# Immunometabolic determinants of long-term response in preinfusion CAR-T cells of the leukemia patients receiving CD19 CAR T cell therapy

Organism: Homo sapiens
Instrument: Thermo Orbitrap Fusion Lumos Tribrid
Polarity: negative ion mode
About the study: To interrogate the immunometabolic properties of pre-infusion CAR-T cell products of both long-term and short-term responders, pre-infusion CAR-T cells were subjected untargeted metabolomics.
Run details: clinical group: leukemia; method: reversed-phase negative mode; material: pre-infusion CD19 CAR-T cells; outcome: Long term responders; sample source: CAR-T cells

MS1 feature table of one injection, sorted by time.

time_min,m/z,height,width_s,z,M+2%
3.52,117.0194,9.3e4,10,-,-
3.52,202.0550,8.5e4,5,-,-
3.55,121.0446,1.2e5,3,-,-
3.56,383.1147,4.9e4,6,1,-
3.59,202.4733,5.7e4,6,-,-
3.61,202.0580,1.2e5,4,-,-
3.62,321.0496,2.3e5,7,1,-
3.62,122.0249,1.1e5,47,-,-
3.62,146.9662,8.1e4,61,-,-
3.65,131.0352,9.2e4,23,-,-
3.65,201.6854,7.8e4,4,-,-
3.65,281.9501,6.8e4,5,-,-
3.65,225.9158,5.4e4,5,-,-
3.66,235.9444,8.2e4,5,-,-
3.67,202.0453,5.5e4,2,-,-
3.67,202.4764,5.4e4,5,-,-
3.71,121.0446,1.2e5,2,-,-
3.74,118.9271,4.9e4,9,-,-
3.75,198.9376,1.7e5,67,-,-
3.76,121.0446,1.2e5,4,-,-
3.76,129.0195,7.4e4,13,-,-
3.78,202.0612,1.3e5,8,-,-
3.84,195.8117,3.5e5,21,-,-
3.84,199.8064,2.0e5,21,-,-
3.84,160.8423,1.0e5,30,-,-
3.84,202.0518,4.9e4,10,-,-
3.85,174.9563,2.3e5,67,-,-
3.85,125.8734,1.9e5,4,-,-
3.85,117.9288,1.7e5,6,-,-
3.85,162.8394,9.8e4,30,-,-
3.85,115.9209,9.1e4,5,-,-
3.85,218.0670,6.0e4,5,-,-
3.86,121.0446,1.3e5,5,-,-
3.87,586.0964,2.8e5,3,1,-
3.87,994.3141,1.9e5,2,2,-
3.87,202.0549,1.4e5,4,-,-
3.87,971.3114,1.0e5,2,2,-
3.87,751.2345,6.6e4,2,2,-
3.87,131.0352,1.0e5,10,-,-
3.87,350.0724,1.0e5,3,-,-
3.87,427.0072,8.0e4,3,1,-
3.89,202.0931,3.1e5,6,-,-
3.89,202.0900,3.0e5,9,-,-
3.89,202.0578,2.3e5,3,-,-
3.89,202.0963,1.7e5,5,-,-
3.89,121.0446,1.4e5,5,-,-
3.89,117.0195,1.3e5,7,1,-
3.89,572.1475,1.3e5,3,1,-
3.89,150.0424,1.1e5,3,-,-
3.89,366.9989,1.0e5,4,1,11
3.89,165.1488,7.4e4,5,-,-
3.89,818.2469,7.0e4,2,-,-
3.89,202.1055,6.4e4,5,-,-
3.89,202.4732,6.1e4,6,-,-
3.89,586.1426,5.6e4,2,-,-
3.89,318.0615,5.2e4,3,-,-
3.90,588.0664,2.7e5,2,1,12
3.90,303.0505,2.1e5,3,1,33
3.90,330.0696,1.9e5,3,1,-
3.90,365.0508,1.0e5,4,-,-
3.90,325.0326,1.0e5,4,1,40
3.90,803.2363,9.8e4,2,-,-
3.90,808.3121,6.0e4,50,-,-
3.90,601.2486,5.2e4,3,1,-
3.90,825.2180,5.1e4,2,-,-
3.90,625.1244,4.9e4,3,-,-
3.90,352.0516,4.8e4,4,-,-
3.91,413.0034,2.4e5,4,1,18
3.91,127.0151,1.3e5,27,1,-
3.91,201.6833,7.9e4,7,-,-
3.91,306.0769,5.6e4,3,-,-
3.92,126.9052,1.2e5,129,-,-
3.92,128.0355,1.2e5,48,-,-
3.92,400.0800,1.2e5,3,1,-
3.92,391.9390,1.1e5,5,1,57
3.92,401.9676,7.4e4,5,1,32
3.95,127.0151,1.3e5,2,-,-
3.95,116.0355,5.8e4,9,-,-
3.96,117.9288,1.1e5,2,-,-
3.97,129.0195,1.0e5,13,-,-
3.97,462.0673,6.6e4,6,1,-
3.97,486.2210,5.0e4,3,1,-
3.98,117.0195,1.6e5,6,-,-
3.99,186.0775,1.1e5,3,-,-
4.02,121.0297,5.7e4,78,-,-
4.02,474.1744,5.7e4,3,-,-
4.03,135.9022,8.1e4,12,-,-
4.04,207.8363,3.0e5,10,-,-
4.04,209.8336,9.1e4,10,-,-
4.05,157.8633,1.0e5,11,-,-
4.05,162.8394,7.2e4,12,-,-
4.06,126.9052,2.0e5,9,-,-
4.06,125.8734,1.5e5,11,-,-
4.06,117.9288,1.5e5,7,-,-
4.07,159.8604,6.7e4,11,-,-
4.08,225.8975,2.8e5,12,-,-
4.08,127.8704,1.0e5,11,-,-
4.08,111.0202,9.5e4,8,-,-
4.08,102.9489,6.7e4,13,-,-
4.08,376.1186,6.2e4,3,-,-
4.08,180.8999,5.1e4,12,-,-
4.08,219.8456,4.9e4,12,-,-
4.09,146.9389,3.4e5,13,-,-
4.09,198.9377,1.2e5,13,-,-
4.09,352.8540,1.1e5,12,1,-
4.09,307.8562,1.1e5,11,-,-
4.09,233.9310,8.7e4,12,-,-
4.09,239.9032,7.3e4,12,-,-
4.09,365.1357,6.8e4,3,-,-
4.09,258.9159,5.1e4,11,-,-
4.10,227.8945,8.9e4,12,-,-
4.10,241.0832,5.5e4,5,-,-
4.10,336.8591,4.9e4,10,-,-
4.10,137.0246,4.9e4,204,-,-
4.11,205.8390,3.1e5,10,-,-
4.11,217.8656,2.4e5,12,-,-
4.11,197.8091,2.1e5,10,-,-
4.11,195.8117,1.5e5,10,-,-
4.11,199.8064,9.1e4,9,-,-
4.11,160.8423,7.8e4,12,-,-
4.11,420.8414,7.2e4,10,-,-
4.11,197.9036,5.8e4,12,-,-
4.12,126.9052,1.9e5,13,-,-
4.12,245.1146,8.5e4,3,-,-
4.12,122.0249,1.1e5,21,-,-
4.13,202.0612,1.7e5,17,-,-
4.13,378.1346,1.6e5,4,1,-
4.13,121.0446,1.4e5,21,-,-
4.13,128.0355,1.2e5,24,-,-
4.13,127.0403,1.0e5,7,-,-
4.14,112.9994,2.6e5,75,-,-
4.14,202.0900,2.3e5,12,-,-
4.14,352.0092,1.7e5,3,1,-
4.14,129.0195,1.5e5,17,-,-
4.14,319.0137,1.2e5,5,1,-
4.14,435.0787,1.1e5,3,1,-
4.14,300.9769,1.0e5,5,-,-
4.14,594.1624,8.9e4,3,-,-
4.14,420.0464,8.9e4,5,-,-
4.14,429.0870,8.8e4,3,-,-
4.14,421.0535,8.8e4,4,-,-
4.14,595.1553,8.6e4,3,-,-
4.14,382.1011,8.5e4,3,-,-
4.14,197.0661,8.1e4,3,-,-
4.14,549.1495,7.3e4,3,-,-
4.14,265.0833,7.1e4,4,-,-
4.14,439.0906,7.0e4,3,-,-
4.14,567.0572,6.9e4,4,1,25
4.14,255.9792,6.3e4,4,-,-
4.14,278.1150,6.1e4,3,-,-
4.14,121.0297,6.0e4,23,-,-
4.14,215.0754,5.8e4,3,-,-
4.14,482.0464,5.7e4,4,1,-
4.14,202.0410,5.7e4,5,-,-
4.14,189.9921,5.6e4,3,-,-
4.14,447.1272,5.4e4,4,-,-
4.14,353.1399,5.3e4,4,-,-
4.15,123.9467,3.4e5,4,-,-
4.15,131.0352,2.8e5,17,1,-
4.15,181.0704,2.3e5,3,-,-
4.15,266.0079,2.2e5,5,1,-
4.15,499.0699,2.1e5,4,1,22
4.15,233.0627,1.9e5,5,1,-
4.15,117.9288,1.7e5,8,-,-
4.15,247.9978,1.7e5,5,1,-
4.15,295.0333,1.6e5,4,1,-
4.15,506.1619,1.4e5,3,1,-
4.15,161.0459,1.4e5,202,-,-
4.15,472.0859,1.3e5,3,1,28
4.15,127.0151,1.2e5,24,-,-
4.15,715.2330,1.2e5,3,-,-
4.15,173.0458,1.1e5,6,-,-
4.15,384.0695,1.1e5,4,-,-
4.15,254.0080,1.0e5,3,-,-
4.15,664.1454,1.0e5,4,1,-
4.15,141.9128,1.0e5,6,-,-
4.15,202.4739,9.7e4,3,3,-
4.15,618.1396,9.5e4,4,1,16
4.15,148.0488,9.5e4,4,-,-
4.15,714.2392,9.1e4,2,-,-
4.15,265.0002,9.1e4,5,-,-
4.15,103.9204,9.0e4,4,-,-
4.15,548.1568,8.9e4,3,-,-
4.15,251.9924,8.6e4,3,1,-
4.15,586.1287,8.0e4,3,1,34
4.15,567.2039,7.7e4,3,1,-
4.15,201.6826,7.4e4,3,-,-
4.15,175.0616,7.2e4,5,-,-
4.15,279.0557,6.8e4,4,-,-
4.15,428.0797,6.4e4,4,-,-
4.15,143.0353,6.3e4,25,-,-
4.15,355.1161,5.7e4,3,-,-
4.15,385.0777,4.9e4,3,-,-
4.16,498.0627,1.1e5,5,-,-
4.16,392.1141,1.0e5,3,-,-
4.16,613.1479,5.6e4,4,-,-
4.16,502.0056,5.5e4,4,-,-
4.16,178.2919,5.2e4,4,-,-
4.17,231.9319,1.1e5,27,-,-
4.17,544.0681,5.8e4,5,1,-
